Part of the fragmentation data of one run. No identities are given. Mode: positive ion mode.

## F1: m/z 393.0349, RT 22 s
174.9914	100
156.9808	96
193.0014	74
275.0087	32
293.0167	13
138.9696	8
175.9956	6
257.0007	5
211.0111	5
149.0228	5
203.0109	5
193.9936	4
276.0039	4

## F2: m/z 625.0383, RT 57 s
622.0288	100
623.0316	18
540.0059	12
477.9907	5
558.0176	4

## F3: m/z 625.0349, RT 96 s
622.0283	100
623.0314	19
540.0057	12
477.9896	5
558.0175	4
393.9715	3

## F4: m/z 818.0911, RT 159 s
197.0692	100
644.0118	18
198.0738	10
297.0804	7
645.0332	5

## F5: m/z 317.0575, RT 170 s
299.0487	100
164.0407	11
243.0607	11
300.0502	10
215.0643	9
301.0440	9
271.0484	5
131.0859	5
255.1151	4
216.1203	4

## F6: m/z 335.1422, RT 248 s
164.0410	100
165.0474	96
335.1424	43
317.1310	19
166.0493	14
163.0309	8
107.0724	7
331.2196	5
167.0438	5
290.1269	5
261.1307	4
130.0651	4
318.1329	4
130.9996	4

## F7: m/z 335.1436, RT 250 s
165.0485	100
164.0400	77
335.1431	47
317.1300	17
166.0498	12
318.1352	5
313.2046	4
189.0479	4
163.0318	4
167.0411	3
174.0543	3

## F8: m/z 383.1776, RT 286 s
165.0482	100
163.0322	62
201.1272	34
173.0965	22
316.0544	15
166.0510	14
164.0380	13
167.0436	10
145.0633	10
247.0882	9
288.0575	9
290.0742	9
260.1223	9
289.0666	7

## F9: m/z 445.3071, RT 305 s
133.0760	100
445.3062	41
134.0799	8
139.0514	4

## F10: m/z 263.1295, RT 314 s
263.1290	100
248.1053	26
247.1000	12
249.1098	5
106.0642	3
147.0806	2
107.0740	2
131.0600	2
158.0736	2
132.0594	2
221.0952	2
261.1114	2
126.9699	1

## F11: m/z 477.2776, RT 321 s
165.0483	100
475.2668	36
166.0491	15
459.2703	11
167.0429	9
477.2741	9
457.2542	8
137.0548	7
419.2343	6
277.1061	6
195.0967	5
460.2775	5
99.0785	5
458.2592	5

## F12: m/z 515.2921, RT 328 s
515.2923	100
205.0790	30
211.1346	7
195.1026	5
123.0816	5
123.0407	5
210.1791	5
206.0791	5
291.0903	4
125.0975	4
203.0668	4

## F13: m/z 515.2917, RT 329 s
515.2950	100
205.0796	50
139.1121	15
211.1308	10
193.1221	9
206.0847	7
207.0784	5
165.0474	4
147.1178	4
267.1208	3
123.1135	3
237.1088	3
157.1062	3
139.0721	2

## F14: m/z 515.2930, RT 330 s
515.2961	100
205.0799	53
211.1331	14
206.0825	8
193.1205	6
164.0403	5
237.1126	4
139.1100	4
229.0795	3
165.0454	3
231.0919	3
293.2188	3
123.0790	3
123.0409	3

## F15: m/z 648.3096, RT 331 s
648.3108	100
292.0922	11
139.1117	7
338.0990	4
165.0481	4
193.1224	2
339.0919	2

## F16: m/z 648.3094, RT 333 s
648.3094	100
254.2485	45
398.2404	18
292.0904	14
376.2622	14
211.1331	11
255.2503	8
272.2571	6
399.2438	5
338.0901	5
224.2366	4
273.2625	4
236.2443	4
165.0484	3

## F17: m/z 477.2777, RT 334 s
165.0481	100
459.2662	22
475.2615	18
166.0495	10
460.2674	9
193.1232	7
211.1317	6
477.2746	4
293.2101	3
167.0435	3

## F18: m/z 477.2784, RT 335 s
165.0480	100
475.2620	25
459.2661	18
166.0517	9
211.1333	8
193.1222	8
460.2699	6
477.2730	5
133.0774	3
167.0419	3

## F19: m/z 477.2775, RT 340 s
165.0477	100
475.2641	30
459.2680	14
211.1327	10
193.1231	10
166.0505	9
460.2707	6
477.2720	4
247.1269	4
139.1139	4
167.0441	3

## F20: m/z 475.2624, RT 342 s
165.0479	100
475.2627	58
211.1336	16
166.0504	13
459.2670	13
193.1222	13
457.2596	5
139.1125	4
109.1006	3
167.0448	3
175.1107	3
155.1067	3

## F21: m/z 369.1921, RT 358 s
313.1382	100
163.0329	70
191.1439	29
257.0765	26
237.1091	22
190.1350	19
314.1405	18
164.0373	17
268.2613	17
105.0684	15
165.0484	14
285.1011	14

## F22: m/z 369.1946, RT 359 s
369.1995	100
163.0329	35
313.1360	27
164.0394	17
191.1429	10
165.0495	7
121.0641	6
257.0745	5
268.2595	5
149.0994	4
137.0943	4
121.1012	4
123.0408	4
189.0413	3

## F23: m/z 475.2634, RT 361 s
165.0478	100
475.2630	71
357.2037	11
166.0532	11
293.2107	10
473.2251	6
167.0428	5
457.2524	5
287.1590	5
125.0947	4
263.1217	4
391.1620	4
193.1217	4
333.1729	4

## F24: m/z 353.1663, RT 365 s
165.0475	100
161.0953	32
133.0643	13
189.1266	12
166.0477	9
167.0458	5
107.0470	5
162.1014	5
149.1344	5
95.0834	4
149.0941	4
181.0847	4
93.0707	3
119.0838	3

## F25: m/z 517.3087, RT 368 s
205.0788	100
517.3098	44
164.0406	42
206.0801	20
165.0477	10
166.0388	7
293.2135	6
289.1453	6
135.1178	6
237.1115	5

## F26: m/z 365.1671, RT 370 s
165.0478	100
201.1267	30
173.0959	15
145.0641	10
166.0505	8

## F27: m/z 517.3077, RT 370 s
205.0792	100
164.0415	41
517.3077	33
206.0829	19
207.0762	10
97.0650	5
163.0295	4
195.0979	4
165.0465	4
166.0535	4

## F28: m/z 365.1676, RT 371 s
165.0478	100
201.1264	30
173.0958	24
166.0487	14
145.0650	10
167.0423	5
158.0728	4
107.0493	3
202.1310	3

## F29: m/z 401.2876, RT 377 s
401.2882	100
264.2694	18
165.0497	7
265.2699	7
282.2780	6
99.0397	4
327.1943	2

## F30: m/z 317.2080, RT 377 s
165.0474	100
164.0397	83
163.0310	15
166.0536	6
133.0756	5
187.1121	5
107.0773	5
105.0718	4
145.0993	4
132.0664	4
189.1681	4
95.0805	4
199.1485	4

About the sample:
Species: Ceratotherium simum simum
MS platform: maXis
Preparation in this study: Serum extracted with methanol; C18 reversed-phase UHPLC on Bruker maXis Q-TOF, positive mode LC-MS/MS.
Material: serum
Treatment: digested
Extract: methanol
Data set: SD Zoo - Rhino serum - 2020
Repository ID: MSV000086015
